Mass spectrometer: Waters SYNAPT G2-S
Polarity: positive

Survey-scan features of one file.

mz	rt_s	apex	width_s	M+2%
450.344	1350	2.7e2	3	-
633.387	1351	3.3e2	3	-
452.320	1351	2.9e2	3	-
519.322	1351	2.9e2	3	-
434.252	1352	2.7e2	5	-
452.425	1352	2.8e2	2	-
551.387	1352	3.6e2	2	-
294.220	1352	2.6e2	4	-
526.426	1353	2.5e2	2	-
281.052	1353	3.1e2	1	-
158.997	1353	3.8e2	2	-
240.233	1353	3.2e2	6	-
564.326	1354	2.4e2	3	-
407.221	1354	4.8e2	10	-
59.061	1354	2.6e2	4	-
633.392	1354	2.6e2	3	-
294.218	1355	2.9e2	5	-
425.300	1355	2.6e2	1	-
452.316	1355	3.5e2	2	-
451.320	1355	2.9e2	2	-
588.378	1355	3.5e2	1	-
549.332	1355	3.0e2	1	-
353.356	1355	2.4e2	2	-
433.261	1355	2.5e2	1	-
570.454	1356	2.6e2	2	-
373.258	1356	2.6e2	2	-
473.825	1356	3.3e2	5	-
281.054	1356	2.6e2	1	-
454.438	1357	3.6e2	2	-
382.291	1357	4.5e2	3	-
395.765	1357	3.0e2	1	-
450.816	1357	2.8e2	2	-
369.285	1357	2.5e2	2	-
410.294	1357	2.4e2	2	-
466.316	1357	2.7e2	4	-
333.332	1357	3.8e2	4	-
395.257	1357	2.9e2	2	-
550.315	1358	2.9e2	2	-
450.821	1358	3.2e2	2	-
544.308	1358	3.2e2	1	-
147.011	1358	2.4e2	3	-
463.250	1359	4.7e2	1	-
258.282	1359	2.5e2	3	-
333.336	1359	4.9e2	1	-
489.403	1359	3.9e2	2	-
490.414	1359	3.6e2	3	-
410.290	1359	2.9e2	4	-
550.320	1359	2.6e2	3	-
309.328	1360	3.5e2	2	-
335.348	1360	2.9e2	2	-
464.250	1360	2.5e2	3	-
467.124	1360	2.8e2	4	-
433.255	1360	4.5e2	2	-
435.250	1361	2.4e2	3	-
570.459	1361	2.5e2	2	-
473.826	1361	3.3e2	4	-
228.272	1361	2.7e2	1	-
317.197	1362	4.6e2	4	-
170.130	1362	4.3e2	1	-
473.327	1362	3.0e2	2	-
254.162	1362	2.8e2	2	-
309.326	1363	4.6e2	2	-
355.071	1363	3.2e2	3	-
544.302	1363	2.4e2	4	-
258.280	1363	2.4e2	1	-
564.329	1363	2.6e2	3	-
463.242	1365	3.2e2	2	-
270.219	1365	2.4e2	3	-
372.758	1366	2.5e2	3	-
310.189	1366	2.7e2	1	-
507.320	1366	2.6e2	1	-
348.328	1366	3.4e2	2	-
335.342	1366	2.9e2	4	-
285.338	1366	3.5e2	2	-
479.267	1366	3.1e2	2	-
544.313	1366	2.4e2	1	-
372.758	1367	2.4e2	1	-
270.218	1367	2.4e2	2	-
551.388	1368	2.7e2	2	-
229.051	1368	2.4e2	2	-
435.240	1368	2.4e2	1	-
449.232	1368	2.4e2	1	-
544.305	1369	3.9e2	2	-
399.272	1369	2.9e2	6	-
550.318	1370	2.5e2	4	-
489.413	1370	2.9e2	1	-
454.438	1370	2.5e2	1	-
309.330	1371	2.7e2	1	-
285.336	1372	4.0e2	1	-
294.218	1372	2.4e2	2	-
425.074	1373	2.4e2	2	-
435.249	1373	2.4e2	2	-
170.129	1374	3.8e2	1	-
279.096	1374	2.4e2	1	-
408.224	1374	2.6e2	1	-
395.261	1375	3.1e2	2	-
352.198	1375	2.8e2	2	-
433.255	1375	4.0e2	3	-
434.244	1375	3.3e2	2	-
435.241	1376	2.5e2	1	-
221.031	1376	2.8e2	1	-
550.316	1377	2.7e2	5	-
260.165	1379	2.4e2	2	-
433.257	1379	3.5e2	2	-
158.997	1379	2.6e2	3	-
408.221	1379	3.2e2	2	-
434.236	1380	4.8e2	2	-
407.226	1380	3.3e2	2	-
294.218	1380	2.7e2	1	-
229.050	1380	2.5e2	3	-
332.332	1381	3.0e2	8	-
254.166	1381	2.5e2	1	-
381.290	1383	3.1e2	2	-
381.286	1384	4.7e2	2	-
463.251	1384	3.0e2	1	-
478.268	1385	3.8e2	4	-
111.092	1386	2.6e2	4	-
433.254	1386	4.6e2	1	-
463.252	1387	2.7e2	2	-
407.216	1387	2.9e2	2	-
408.218	1387	2.5e2	2	-
129.103	1387	2.4e2	2	-
170.128	1387	2.4e2	4	-
434.239	1388	3.8e2	2	-
317.197	1388	3.5e2	2	-
478.268	1390	3.9e2	3	-
434.234	1392	2.8e2	3	-
478.267	1393	3.7e2	5	-
284.335	1393	2.4e2	3	-
434.234	1394	3.0e2	1	-
463.245	1395	4.8e2	9	-
433.256	1395	3.3e2	13	-
434.240	1396	4.1e2	3	-
229.050	1398	4.0e2	1	-
463.250	1398	3.7e2	2	-
279.094	1400	4.1e2	1	-
279.092	1401	3.5e2	2	-
407.218	1401	3.3e2	1	-
111.092	1401	2.8e2	2	-
407.222	1401	3.5e2	3	-
279.096	1402	4.5e2	2	-
478.264	1403	3.1e2	3	-
408.222	1404	2.8e2	2	-
279.093	1406	4.8e2	4	-
463.248	1406	3.8e2	4	-
407.220	1406	3.4e2	3	-
434.237	1406	2.5e2	1	-
229.052	1407	3.5e2	3	-
407.224	1407	3.0e2	1	-
434.240	1408	3.0e2	1	-
463.243	1409	2.5e2	1	-
478.269	1410	2.9e2	1	-
464.250	1411	2.6e2	2	-
229.051	1413	3.8e2	5	-
433.253	1413	2.7e2	1	-
434.238	1414	2.9e2	4	-
463.249	1414	2.5e2	2	-
147.012	1414	2.9e2	1	-
478.264	1414	2.9e2	2	-
254.164	1416	2.5e2	1	-
279.094	1417	4.7e2	8	-
477.264	1420	4.6e2	2	-
98.976	1420	3.2e2	1	-
279.094	1423	4.7e2	2	-
237.637	1424	3.0e2	1	-
351.196	1425	3.4e2	3	-
351.191	1427	2.5e2	2	-
279.095	1430	4.5e2	4	-
433.238	1431	3.1e2	6	-
432.256	1432	2.4e2	4	-
147.011	1434	3.5e2	1	-
98.976	1434	2.8e2	1	-
432.254	1435	2.4e2	2	-
279.097	1439	3.9e2	1	-
147.012	1442	2.8e2	2	-
279.093	1443	4.2e2	14	-
351.194	1443	2.7e2	3	-
229.055	1445	2.6e2	1	-
279.095	1453	3.5e2	3	-
279.094	1458	4.0e2	6	-
147.011	1458	3.5e2	2	-
147.012	1464	2.6e2	3	-
279.094	1466	3.5e2	1	-
279.094	1471	4.2e2	9	-
147.012	1474	2.6e2	2	-
229.053	1477	3.3e2	1	-
279.092	1477	3.0e2	1	-
229.050	1478	3.5e2	1	-
279.094	1479	3.5e2	8	-
147.011	1491	2.8e2	6	-
279.095	1491	3.5e2	2	-
